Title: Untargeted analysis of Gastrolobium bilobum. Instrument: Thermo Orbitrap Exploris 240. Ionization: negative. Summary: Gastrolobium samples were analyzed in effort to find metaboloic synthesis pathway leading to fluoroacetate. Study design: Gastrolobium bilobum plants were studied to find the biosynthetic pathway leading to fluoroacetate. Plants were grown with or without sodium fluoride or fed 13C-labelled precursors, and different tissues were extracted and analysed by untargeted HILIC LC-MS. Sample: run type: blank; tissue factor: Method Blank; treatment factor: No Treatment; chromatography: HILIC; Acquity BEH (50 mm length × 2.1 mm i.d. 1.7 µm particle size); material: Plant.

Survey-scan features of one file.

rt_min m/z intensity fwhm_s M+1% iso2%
0.49 177.903 7.9e4 35 - -
0.49 207.070 5.5e4 2 - -
0.49 226.909 4.4e4 5 - -
0.49 119.908 3.6e4 9 - -
0.49 163.929 5.8e4 2 - -
0.49 140.986 3.8e4 9 - -
0.50 240.902 6.9e4 2 - -
0.50 215.881 3.7e4 2 - -
0.50 278.099 3.6e4 5 - -
0.50 353.849 3.5e4 2 - -
0.50 292.896 2.9e4 6 - -
0.50 189.852 2.8e4 2 - -
0.50 136.892 5.7e4 6 - -
0.50 201.077 5.5e4 2 - -
0.50 117.929 3.6e4 17 - -
0.50 121.039 3.2e4 5 - -
0.50 190.923 2.8e4 5 - -
0.50 227.059 5.3e4 2 - -
0.50 189.940 3.7e4 3 - -
0.51 134.895 1.3e5 25 - -
0.51 184.032 3.3e4 2 - -
0.51 197.852 3.2e4 5 - -
0.51 267.848 2.8e4 2 - -
0.51 135.971 2.8e4 2 - -
0.51 171.932 3.2e4 6 - -
0.51 130.937 2.9e4 10 - -
0.52 316.739 3.2e4 3 - -
0.52 115.921 9.1e4 9 - -
0.52 301.090 4.4e4 2 - -
0.52 175.942 4.2e4 4 - -
0.52 357.880 3.0e4 2 - -
0.52 185.911 2.8e4 2 - -
0.52 356.172 3.0e4 7 - -
0.52 251.020 4.0e4 7 - -
0.53 80.975 9.7e4 8 - -
0.53 82.028 4.0e4 1 - -
0.53 218.877 3.3e4 4 - -
0.53 331.933 3.1e4 4 - -
0.53 63.993 4.3e4 6 - -
0.53 315.938 2.7e4 1 - -
0.53 326.188 3.3e4 3 - -
0.53 376.813 3.3e4 8 - -
0.54 227.055 4.9e4 1 - -
0.54 201.906 4.0e4 7 - -
0.54 187.856 3.0e4 2 - -
0.54 145.950 3.0e4 7 - -
0.54 134.035 2.9e4 1 - -
0.54 189.852 2.9e4 2 - -
0.54 261.109 3.3e4 5 - -
0.54 135.042 3.1e4 7 - -
0.54 161.046 2.9e4 5 - -
0.54 145.942 2.8e4 2 - -
0.55 410.864 2.9e4 1 - -
0.55 294.982 2.9e4 3 - -
0.55 143.952 3.2e4 11 - -
0.55 102.949 8.8e4 23 - -
0.55 145.931 3.5e4 7 - -
0.55 202.929 3.3e4 18 - -
0.55 99.926 6.8e4 10 - -
0.56 391.871 3.9e4 15 - -
0.56 321.904 2.9e4 4 - -
0.56 245.875 4.3e4 1 - -
0.56 417.855 2.8e4 2 - -
0.56 408.881 2.8e4 2 - -
0.56 165.894 3.0e4 7 - -
0.57 155.866 3.2e4 2 - -
0.57 372.808 3.5e4 11 - -
0.57 190.888 2.9e4 9 - -
0.58 255.927 5.7e4 5 - -
0.58 80.975 9.9e4 8 - -
0.58 294.982 3.1e4 2 - -
0.58 191.020 2.8e4 4 - -
0.58 273.095 6.7e4 2 - -
0.58 355.158 6.2e4 22 - -
0.58 264.947 2.8e4 1 - -
0.59 171.832 1.4e5 41 - -
0.59 262.976 4.1e4 5 - -
0.59 290.854 2.8e4 2 - -
0.60 171.947 1.4e5 7 - -
0.60 188.950 6.9e4 2 - -
0.60 190.923 2.7e4 2 - -
0.60 119.947 9.2e4 13 - -
0.60 363.973 3.3e4 4 - -
0.60 126.881 3.1e4 3 - -
0.60 332.849 3.3e4 4 - -
0.60 63.993 3.0e4 2 - -
0.61 102.957 7.0e4 31 - -
0.61 201.077 6.4e4 2 - -
0.61 449.150 5.4e4 4 - -
0.61 219.846 3.4e4 5 - -
0.61 145.931 3.3e4 3 - -
0.61 447.134 2.8e4 3 - -
0.61 57.976 5.9e4 13 - -
0.61 412.192 2.9e4 2 - -
0.61 155.866 4.2e4 1 - -
0.61 203.075 2.8e4 4 - -
0.62 82.029 3.0e4 5 - -
0.62 227.059 5.0e4 1 - -
0.62 226.978 4.1e4 11 - -
0.62 145.942 2.8e4 3 - -
0.63 203.937 5.3e4 14 - -
0.63 140.986 3.4e4 16 - -
0.63 145.950 2.9e4 1 - -
0.63 316.874 3.8e4 7 - -
0.63 263.890 3.5e4 6 - -
0.63 147.927 3.5e4 4 - -
0.63 315.938 2.8e4 2 - -
0.64 297.869 3.4e4 2 - -
0.64 190.923 2.9e4 2 - -
0.64 155.866 3.6e4 14 - -
0.64 410.865 2.8e4 5 - -
0.64 267.848 2.8e4 7 - -
0.64 227.054 4.1e4 3 - -
0.65 194.906 1.9e5 36 - -
0.65 191.929 3.6e4 1 - -
0.65 219.950 4.0e4 8 - -
0.65 135.042 3.0e4 10 - -
0.66 278.074 5.1e4 3 - -
0.66 63.993 2.9e4 4 - -
0.66 408.881 2.9e4 4 - -
0.66 221.903 4.9e4 1 - -
0.66 224.804 3.2e4 2 - -
0.66 196.902 2.9e4 2 - -
0.67 215.877 6.9e4 19 - -
0.67 227.059 4.8e4 4 - -
0.67 212.885 3.2e4 2 - -
0.67 290.854 2.9e4 1 - -
0.67 215.079 2.9e4 2 - -
0.67 383.190 6.8e4 10 - -
0.67 357.880 2.7e4 1 - -
0.68 222.048 4.4e4 6 - -
0.68 277.184 2.8e4 6 - -
0.68 96.020 3.1e4 3 - -
0.68 187.855 2.8e4 7 - -
0.68 294.831 3.4e4 3 - -
0.68 359.867 3.3e4 2 - -
0.68 275.880 3.3e4 19 - -
0.68 143.952 3.2e4 11 - -
0.68 316.739 3.2e4 2 - -
0.69 185.947 4.4e4 16 - -
0.69 188.950 2.8e4 5 - -
0.69 325.862 5.0e4 10 - -
0.69 121.039 3.2e4 6 - -
0.69 104.954 3.0e4 7 - -
0.69 147.947 4.0e4 4 - -
0.69 292.897 2.7e4 1 - -
0.70 249.922 3.0e4 3 - -
0.70 84.991 2.8e4 1 - -
0.70 160.038 2.9e4 2 - -
0.70 216.088 2.9e4 3 - -
0.71 299.919 1.3e5 48 18 -
0.71 175.942 3.1e4 4 - -
0.71 187.061 2.9e4 4 - -
0.71 217.119 2.9e4 5 - -
0.71 173.829 4.0e4 8 - -
0.71 112.015 3.8e4 2 - -
0.71 186.864 3.2e4 7 - -
0.71 90.999 1.6e5 3 - -
0.71 312.172 3.3e4 10 - -
0.71 148.919 2.7e4 3 - -
0.71 115.921 8.3e4 11 - -
0.71 236.953 6.2e4 12 - -
0.71 292.896 3.2e4 2 - -
0.71 263.890 2.8e4 5 - -
0.71 195.855 2.8e4 2 - -
0.72 180.973 6.5e4 4 - -
0.72 417.855 3.2e4 7 - -
0.73 91.024 4.0e4 2 - -
0.73 367.907 3.1e4 5 - -
0.73 223.909 6.4e4 5 - -
0.73 321.904 3.6e4 13 - -
0.74 145.950 3.0e4 8 - -
0.74 146.035 6.1e4 1 - -
0.74 90.985 4.0e4 1 - -
0.74 63.993 2.9e4 4 - -
0.74 82.029 4.3e4 2 - -
0.74 227.061 4.3e4 3 - -
0.74 158.976 3.8e4 3 - -
0.75 390.870 1.2e5 49 - -
0.75 215.079 3.6e4 3 - -
0.75 168.836 3.2e4 13 - -
0.75 187.855 2.9e4 4 - -
0.75 376.813 4.0e4 1 - -
0.75 412.192 2.8e4 5 - -
0.76 119.947 1.0e5 23 - -
0.76 171.932 2.8e4 1 - -
0.76 213.015 3.4e4 4 - -
0.76 173.004 3.1e4 3 - -
0.76 142.929 8.6e4 24 - -
0.77 115.004 3.3e4 5 - -
0.77 212.911 3.9e4 6 - -
0.77 131.035 7.0e4 2 - -
0.77 265.851 3.5e4 11 - -
0.77 160.038 2.9e4 5 - -
0.78 96.020 3.3e4 8 - -
0.78 147.927 2.8e4 3 - -
0.78 356.172 3.7e4 10 - -
0.78 186.898 3.6e4 13 - -
0.78 312.836 2.9e4 2 - -
0.79 102.932 4.5e4 5 - -
0.79 159.030 3.2e4 6 - -
0.79 291.200 2.8e4 3 - -
0.79 227.055 4.8e4 10 - -
0.79 394.891 3.4e4 10 - -
0.79 119.908 4.5e4 4 - -
0.80 121.944 3.8e4 2 - -
0.80 190.923 3.2e4 4 - -
0.80 226.909 2.9e4 3 - -
0.80 145.942 2.9e4 2 - -
0.80 197.852 2.8e4 3 - -
0.80 359.867 2.8e4 1 - -
0.80 157.931 4.4e4 2 - -
0.80 143.952 3.2e4 3 - -
0.80 376.813 2.8e4 1 - -
0.81 209.919 3.5e4 13 - -
0.81 294.831 2.7e4 4 - -
0.81 187.929 2.7e4 2 - -
0.81 68.996 9.5e4 7 - -
0.81 265.148 4.1e4 3 - -
0.81 348.859 3.1e4 1 - -
0.82 449.150 5.2e4 4 - -
0.82 165.895 3.3e4 2 - -
0.82 340.837 3.8e4 5 - -
0.83 285.146 2.8e4 3 - -
0.83 265.877 3.7e4 9 - -
0.83 99.926 6.9e4 14 - -
0.83 192.841 4.0e4 5 - -
0.83 197.852 2.7e4 2 - -
0.83 404.847 2.7e4 1 - -
0.83 195.855 2.7e4 2 - -
0.84 213.879 1.5e5 29 - -
0.84 161.046 3.1e4 13 - -
0.84 263.889 2.7e4 2 - -
0.84 185.911 2.9e4 8 - -
0.84 98.939 7.6e4 23 - -
0.84 209.919 3.9e4 5 - -
0.84 274.890 6.2e4 5 - -
0.84 410.865 4.1e4 7 - -
0.85 265.148 3.9e4 1 - -
0.85 115.004 3.0e4 6 - -
0.85 101.941 4.4e4 4 - -
0.86 142.982 3.3e4 2 - -
0.86 376.813 3.0e4 2 - -
0.86 118.924 7.1e4 4 - -
0.87 131.035 4.6e4 2 - -
0.87 160.038 2.9e4 2 - -
0.87 291.880 2.9e4 6 - -
0.87 118.016 2.8e4 1 - -
0.87 363.973 2.8e4 2 - -
0.87 199.006 2.8e4 2 - -
0.87 240.902 3.5e4 18 - -
0.87 372.808 3.2e4 5 - -
0.87 203.075 3.1e4 9 - -
0.87 187.061 5.4e4 3 - -
0.87 186.864 3.5e4 7 - -
0.87 187.856 2.9e4 3 - -
0.87 148.919 2.7e4 8 - -
0.88 277.184 2.9e4 1 - -
0.88 326.188 3.4e4 13 - -
0.88 316.739 3.2e4 3 - -
0.88 212.911 3.5e4 5 - -
0.88 219.846 3.4e4 5 - -
0.89 161.914 5.9e4 3 - -
0.89 262.976 4.4e4 7 - -
0.89 68.996 9.5e4 7 - -
0.89 82.028 3.2e4 5 - -
0.89 202.929 2.8e4 4 - -
0.89 134.895 1.1e5 10 - -
0.89 160.038 3.3e4 2 - -
0.89 140.986 3.1e4 3 - -
0.89 145.927 2.9e4 14 - -
0.90 96.020 3.3e4 4 - -
0.90 117.020 2.7e4 2 - -
0.90 198.851 2.7e4 2 - -
0.90 316.909 7.9e4 47 - -
0.90 168.887 2.8e4 3 - -
0.91 372.808 3.0e4 4 - -
0.91 265.851 3.0e4 2 - -
0.91 213.015 2.7e4 3 - -
0.91 129.976 1.7e5 46 - -
0.91 412.192 3.2e4 7 - -
0.91 294.831 2.9e4 1 - -
0.91 290.854 2.8e4 1 - -
0.92 172.830 3.9e4 12 - -
0.92 145.942 3.0e4 6 - -
0.92 173.046 2.7e4 2 - -
0.92 165.894 2.8e4 2 - -
0.92 321.904 3.5e4 6 - -
0.92 199.805 2.8e4 2 - -
0.93 449.150 3.2e4 2 - -
0.93 190.859 2.9e4 2 - -
0.94 187.855 2.8e4 2 - -
0.94 182.994 2.9e4 1 - -
0.94 384.161 3.8e4 20 - -
0.94 217.119 3.3e4 1 - -
0.94 115.921 7.6e4 9 - -
0.94 326.188 2.9e4 1 - -
0.95 235.954 4.2e4 10 - -
0.95 148.970 4.3e4 3 - -
0.95 331.933 3.2e4 14 - -
0.95 342.877 7.0e4 5 - -
0.95 205.058 3.1e4 2 - -
0.95 290.854 2.8e4 1 - -
0.96 182.984 3.0e4 3 - -
0.96 190.923 3.0e4 2 - -
0.96 188.068 3.4e4 2 - -
0.96 140.986 2.7e4 3 - -
0.96 169.834 2.2e5 46 - -
0.96 316.739 3.5e4 4 - -
0.96 175.942 3.3e4 3 - -
0.96 159.887 2.9e4 3 - -
0.96 143.865 3.6e4 15 - -
0.97 273.891 7.9e4 3 - -
0.97 96.020 3.7e4 8 - -
0.97 121.039 3.4e4 5 - -
0.97 212.911 3.6e4 3 - -
0.97 195.855 3.5e4 1 - -
0.97 363.973 3.5e4 4 - -
0.98 147.927 2.9e4 6 - -
0.98 102.932 3.8e4 8 - -
0.98 190.923 2.9e4 1 - -
0.99 321.904 2.9e4 3 - -
0.99 126.881 2.9e4 3 - -
0.99 264.934 4.2e4 12 - -
0.99 291.200 3.0e4 1 - -
0.99 91.010 8.8e4 4 - -
0.99 391.871 4.0e4 8 - -
0.99 143.952 2.9e4 2 - -
0.99 145.950 2.7e4 5 - -
0.99 372.808 3.4e4 2 - -
0.99 417.855 3.0e4 2 - -
1.00 224.804 3.0e4 4 - -
1.00 277.184 3.0e4 5 - -
1.00 158.847 2.9e4 1 - -
1.00 165.894 3.3e4 5 - -
1.00 147.927 3.0e4 1 - -
1.00 247.960 8.7e4 33 - -
1.00 132.992 8.3e4 2 - -
1.00 315.893 4.8e4 11 - -
1.00 147.947 3.1e4 9 - -
1.01 121.039 2.7e4 1 - -
1.01 367.906 3.3e4 2 - -
1.01 234.034 3.2e4 11 - -
1.01 263.890 3.2e4 2 - -
1.01 364.872 2.9e4 2 - -
1.01 225.897 3.0e4 1 - -
1.01 145.927 2.9e4 4 - -
1.02 183.848 2.9e4 3 - -
1.02 99.009 3.3e4 5 - -
1.02 203.075 2.9e4 3 - -
1.02 202.929 2.8e4 4 - -
1.02 135.042 3.8e4 2 - -
1.02 80.917 2.8e4 3 - -
1.02 101.981 4.0e4 23 - -
1.02 209.919 3.0e4 2 - -
1.02 208.786 3.0e4 3 - -
1.03 261.892 4.4e4 11 - -
1.03 203.076 2.7e4 1 - -
1.03 339.200 6.8e4 5 - -
1.03 248.960 6.6e4 17 - -
1.03 233.808 5.0e4 5 - -
1.03 213.784 3.8e4 4 - -
1.03 355.009 3.1e4 5 - -
1.03 117.019 2.8e4 4 - -
1.03 217.119 2.8e4 5 - -
1.03 316.875 3.7e4 4 - -
1.03 117.929 3.6e4 13 - -
1.03 219.845 2.8e4 3 - -
1.03 226.996 1.4e5 5 - -
1.03 204.792 3.8e4 4 - -
1.04 180.813 5.1e4 4 - -
1.04 227.054 4.9e4 3 - -
1.04 145.931 3.1e4 2 - -
1.04 265.851 3.1e4 6 - -
1.04 176.817 5.6e4 3 - -
1.04 173.829 3.9e4 2 - -
1.04 236.005 3.6e4 5 - -
1.04 237.025 3.1e4 2 - -
1.04 215.782 2.8e4 3 - -
1.04 188.942 7.9e4 9 - -
1.04 312.172 4.8e4 4 - -
1.04 231.811 4.5e4 3 - -
1.04 168.836 3.9e4 14 - -
1.04 275.880 3.6e4 2 - -
1.04 356.172 3.5e4 4 - -
1.04 184.993 2.9e4 2 - -
1.05 178.815 9.1e4 4 - -
1.05 175.942 3.5e4 2 - -
1.05 78.919 3.0e4 3 - -
1.05 325.184 2.0e5 5 - -
1.05 189.852 3.1e4 1 - -
1.05 298.157 3.0e4 3 - -
1.05 254.015 2.7e5 5 9 -
1.05 227.059 5.8e4 3 - -
1.05 206.789 4.4e4 4 - -
1.05 291.880 3.6e4 2 - -
1.05 145.051 3.1e4 2 - -
1.05 190.888 3.1e4 3 - -
1.05 145.950 3.1e4 2 - -
1.05 305.013 1.1e5 5 - -
